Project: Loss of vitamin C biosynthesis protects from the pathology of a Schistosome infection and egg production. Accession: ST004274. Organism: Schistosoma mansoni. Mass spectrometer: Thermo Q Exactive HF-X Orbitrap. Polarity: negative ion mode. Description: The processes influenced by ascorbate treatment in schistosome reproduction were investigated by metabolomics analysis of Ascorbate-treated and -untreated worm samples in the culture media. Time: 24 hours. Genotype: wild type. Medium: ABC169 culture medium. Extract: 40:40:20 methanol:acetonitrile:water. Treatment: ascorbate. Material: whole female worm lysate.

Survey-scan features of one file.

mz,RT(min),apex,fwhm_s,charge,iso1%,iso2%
308.099,8.61,2.2e5,14,-,-,-
275.125,8.61,2.1e5,15,-,-,-
113.036,8.61,2.0e5,24,-,-,-
95.014,8.61,1.9e5,14,-,-,-
123.009,8.61,1.9e5,19,-,-,-
349.095,8.61,1.8e5,8,-,-,-
463.093,8.61,1.8e5,10,-,-,-
320.110,8.61,1.7e5,10,-,-,-
77.825,8.61,1.7e5,11,-,-,-
503.162,8.61,1.6e5,16,-,-,-
77.870,8.61,1.5e5,16,-,-,-
185.082,8.61,1.4e5,16,-,-,-
112.052,8.61,1.2e5,11,-,-,-
99.009,8.62,1.7e6,10,-,-,-
282.033,8.62,1.1e6,13,-,-,-
159.030,8.62,7.6e5,10,-,-,-
113.024,8.62,6.5e5,15,-,-,-
145.051,8.62,4.4e5,13,-,-,-
225.417,8.62,4.4e5,9,-,-,-
111.009,8.62,4.2e5,17,-,-,-
261.073,8.62,3.5e5,9,-,-,-
165.012,8.62,3.2e5,13,-,-,-
546.172,8.62,3.0e5,9,-,-,-
237.092,8.62,2.9e5,16,-,-,-
277.033,8.62,2.8e5,13,-,-,-
206.058,8.62,2.0e5,5,-,-,-
255.239,8.62,2.0e5,14,-,-,-
140.012,8.62,1.9e5,7,-,-,-
116.928,8.62,1.7e5,13,-,-,-
137.036,8.62,1.6e5,23,-,-,-
83.014,8.62,1.6e5,15,-,-,-
470.143,8.62,1.6e5,11,-,-,-
383.120,8.62,1.6e5,17,-,-,-
347.121,8.62,1.6e5,13,-,-,-
403.100,8.62,1.5e5,14,-,-,-
300.493,8.62,1.5e5,14,-,-,-
165.035,8.62,1.4e5,18,-,-,-
191.056,8.62,1.3e5,27,-,-,-
202.026,8.62,1.2e5,10,-,-,-
209.030,8.62,1.1e5,17,-,-,-
217.089,8.62,1.1e5,9,-,-,-
176.093,8.62,9.7e4,13,-,-,-
171.041,8.64,6.0e5,9,-,-,-
221.012,8.64,5.6e5,13,-,-,-
97.029,8.64,5.5e5,11,-,-,-
143.035,8.64,5.5e5,14,-,-,-
260.023,8.64,5.1e5,13,-,-,-
85.029,8.64,5.0e5,11,-,-,-
177.040,8.64,5.0e5,15,-,-,-
260.125,8.64,4.4e5,15,-,-,-
225.419,8.64,4.1e5,11,-,-,-
207.045,8.64,3.6e5,13,-,-,-
125.899,8.64,3.0e5,10,-,-,-
280.021,8.64,3.0e5,7,-,-,-
257.240,8.64,2.3e5,17,-,-,-
154.065,8.64,1.8e5,13,-,-,-
445.083,8.64,1.8e5,11,-,-,-
366.973,8.64,1.6e5,9,-,-,-
309.171,8.64,1.6e5,22,-,-,-
77.881,8.64,1.5e5,10,-,-,-
317.147,8.64,1.2e5,10,-,-,-
93.046,8.64,1.1e5,13,-,-,-
179.013,8.66,2.0e6,9,1,9,-
179.102,8.66,1.9e6,8,1,8,-
147.030,8.66,1.3e6,33,-,-,-
152.047,8.66,1.2e6,37,-,-,-
239.010,8.66,1.2e6,6,-,-,-
239.070,8.66,9.8e5,9,-,-,-
179.062,8.66,8.1e5,10,-,-,-
232.130,8.66,5.3e5,18,-,-,-
77.040,8.66,4.0e5,8,-,-,-
242.052,8.66,3.8e5,10,-,-,-
317.110,8.66,3.7e5,8,-,-,-
205.053,8.66,3.3e5,14,-,-,-
225.062,8.66,2.8e5,11,-,-,-
239.064,8.66,2.4e5,7,-,-,-
471.079,8.66,2.3e5,10,-,-,-
385.089,8.66,1.7e5,13,-,-,-
300.491,8.66,1.6e5,16,-,-,-
179.060,8.68,1.5e6,11,1,22,-
221.060,8.68,1.5e6,14,-,-,-
290.100,8.68,1.2e6,8,-,-,-
260.089,8.68,8.7e5,18,-,-,-
93.035,8.68,4.9e5,24,-,-,-
179.014,8.68,3.3e5,18,-,-,-
201.052,8.68,2.5e5,17,-,-,-
155.065,8.68,2.2e5,14,-,-,-
223.020,8.68,1.4e5,16,-,-,-
381.085,8.68,1.4e5,9,-,-,-
203.067,8.70,2.0e6,8,1,9,-
165.058,8.70,1.8e6,15,1,9,-
202.120,8.70,3.4e5,13,-,-,-
243.042,8.70,1.9e5,13,-,-,-
338.997,8.70,1.4e5,11,-,-,-
164.979,8.72,1.5e6,11,-,-,-
165.015,8.72,8.6e5,21,-,-,-
121.004,8.72,4.4e5,10,-,-,-
165.579,8.72,9.3e4,8,-,-,-
168.991,8.74,2.0e6,9,-,-,-
171.006,8.74,1.8e6,22,-,-,-
